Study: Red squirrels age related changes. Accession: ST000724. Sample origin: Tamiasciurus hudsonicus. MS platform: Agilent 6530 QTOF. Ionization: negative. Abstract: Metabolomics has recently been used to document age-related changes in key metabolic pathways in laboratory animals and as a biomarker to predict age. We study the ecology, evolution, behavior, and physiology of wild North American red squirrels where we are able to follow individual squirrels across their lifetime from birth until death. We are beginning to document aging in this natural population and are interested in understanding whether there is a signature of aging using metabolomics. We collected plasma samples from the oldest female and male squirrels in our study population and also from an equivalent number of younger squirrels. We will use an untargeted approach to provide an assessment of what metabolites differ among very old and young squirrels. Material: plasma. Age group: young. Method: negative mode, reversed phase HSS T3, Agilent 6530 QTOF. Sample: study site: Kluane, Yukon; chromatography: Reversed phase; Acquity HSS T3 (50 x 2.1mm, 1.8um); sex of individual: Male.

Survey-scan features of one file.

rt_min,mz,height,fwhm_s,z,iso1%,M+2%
22.65,401.148,4.6e3,4,1,34,44
22.65,808.583,3.0e3,3,1,52,-
22.65,461.323,2.4e3,5,-,-,-
22.65,248.962,2.0e3,16,-,-,-
22.65,622.383,1.9e3,2,-,-,-
22.65,587.498,1.8e3,4,-,-,-
22.65,451.161,1.5e3,2,-,-,-
22.66,464.311,5.1e3,2,-,-,-
22.66,359.177,3.4e3,3,-,-,-
22.66,375.276,2.8e3,3,-,-,-
22.66,368.250,2.7e3,8,-,-,-
22.66,437.194,2.4e3,3,-,-,-
22.66,136.890,1.5e3,4,-,-,-
22.66,730.395,5.9e3,3,1,55,26
22.66,370.210,5.4e3,3,-,-,-
22.66,373.310,2.5e3,3,-,-,-
22.66,449.148,2.3e3,4,-,-,-
22.66,325.274,2.2e3,4,-,-,-
22.66,686.367,1.8e3,4,-,-,-
22.66,455.265,1.5e3,3,-,-,-
22.66,453.351,1.3e3,4,-,-,-
22.66,744.381,1.3e3,2,-,-,-
22.67,657.512,7.5e3,3,1,45,-
22.67,625.425,5.6e3,3,-,-,-
22.67,705.365,4.7e3,3,1,52,47
22.67,474.173,4.6e3,4,1,37,-
22.67,892.569,3.3e3,3,1,69,27
22.67,488.152,2.3e3,4,-,-,-
22.67,913.584,2.2e3,3,1,59,46
22.67,430.147,2.1e3,5,-,-,-
22.67,285.243,1.7e3,2,-,-,-
22.68,961.586,9.1e3,2,-,-,-
22.68,450.300,5.4e3,3,-,-,-
22.68,509.345,3.2e3,5,-,-,-
22.68,655.315,2.4e3,5,-,-,-
22.68,775.447,1.7e3,2,-,-,-
22.69,507.330,1.6e3,2,-,-,-
22.70,430.354,2.7e3,3,-,-,-
22.70,901.588,1.5e3,4,1,65,57
22.71,508.341,9.5e3,5,-,-,-
22.71,764.575,4.6e3,2,-,-,-
22.71,587.508,4.4e3,2,1,46,-
22.71,309.204,2.7e3,3,1,33,-
22.71,287.223,2.6e3,4,-,-,-
22.71,414.172,2.6e3,2,-,-,-
22.71,573.493,3.6e3,2,-,-,-
22.72,659.507,4.6e3,3,1,52,-
22.72,548.298,4.3e3,5,1,31,-
22.72,673.523,2.5e3,2,-,-,-
22.72,698.421,1.7e3,5,-,-,-
22.73,299.259,6.8e3,4,1,26,-
22.73,967.633,4.5e3,2,1,81,-
22.73,626.323,3.9e3,2,-,-,-
22.73,734.423,3.8e3,4,1,64,-
22.73,654.455,3.5e3,2,-,-,-
22.73,476.189,3.1e3,3,-,-,-
22.73,396.224,2.8e3,3,-,-,-
22.73,970.640,2.1e3,3,-,-,-
22.73,918.593,2.0e3,2,-,-,-
22.74,710.419,8.2e3,3,1,57,26
22.74,943.635,6.1e3,2,1,87,83
22.74,690.397,4.8e3,2,1,47,25
22.74,403.158,4.2e3,3,-,-,-
22.74,685.404,3.4e3,3,-,-,-
22.74,404.160,2.0e3,3,-,-,-
22.75,919.632,9.3e3,2,-,-,-
22.75,920.647,8.8e3,4,-,-,-
22.75,870.583,7.9e3,4,1,55,-
22.75,433.331,5.8e3,6,1,32,-
22.75,361.193,5.3e3,3,-,-,-
22.75,422.133,3.1e3,3,-,-,-
22.75,438.201,3.0e3,4,-,-,-
22.75,907.672,2.5e3,2,1,65,-
22.75,439.339,2.5e3,4,-,-,-
22.75,452.315,2.0e3,4,-,-,-
22.75,923.638,1.6e3,4,1,70,-
22.75,683.399,1.4e3,2,-,-,-
22.76,419.316,8.6e3,3,-,-,-
22.76,466.167,5.8e3,5,1,34,24
22.76,663.398,4.4e3,6,1,48,33
22.76,215.032,3.6e3,3,-,-,-
22.76,321.180,3.3e3,3,-,-,-
22.76,117.928,2.8e3,4,-,-,-
22.76,725.578,2.1e3,4,1,58,-
22.76,353.203,2.1e3,4,-,-,-
22.76,491.344,2.0e3,5,-,-,-
22.76,469.270,1.8e3,6,-,-,-
22.76,380.263,1.8e3,5,-,-,-
22.76,425.158,1.7e3,6,-,-,-
22.76,980.671,1.7e3,3,1,89,-
22.76,684.420,1.6e3,6,-,-,-
22.76,938.587,1.6e3,3,1,75,-
22.76,425.321,1.4e3,5,-,-,-
22.76,440.077,9.2e3,2,-,-,-
22.76,442.072,8.7e3,3,-,-,-
22.76,661.398,8.6e3,5,-,-,-
22.76,883.677,8.6e3,3,1,59,-
22.76,700.399,6.2e3,5,1,54,29
22.76,662.392,5.3e3,4,-,-,-
22.76,877.658,5.1e3,3,1,53,21
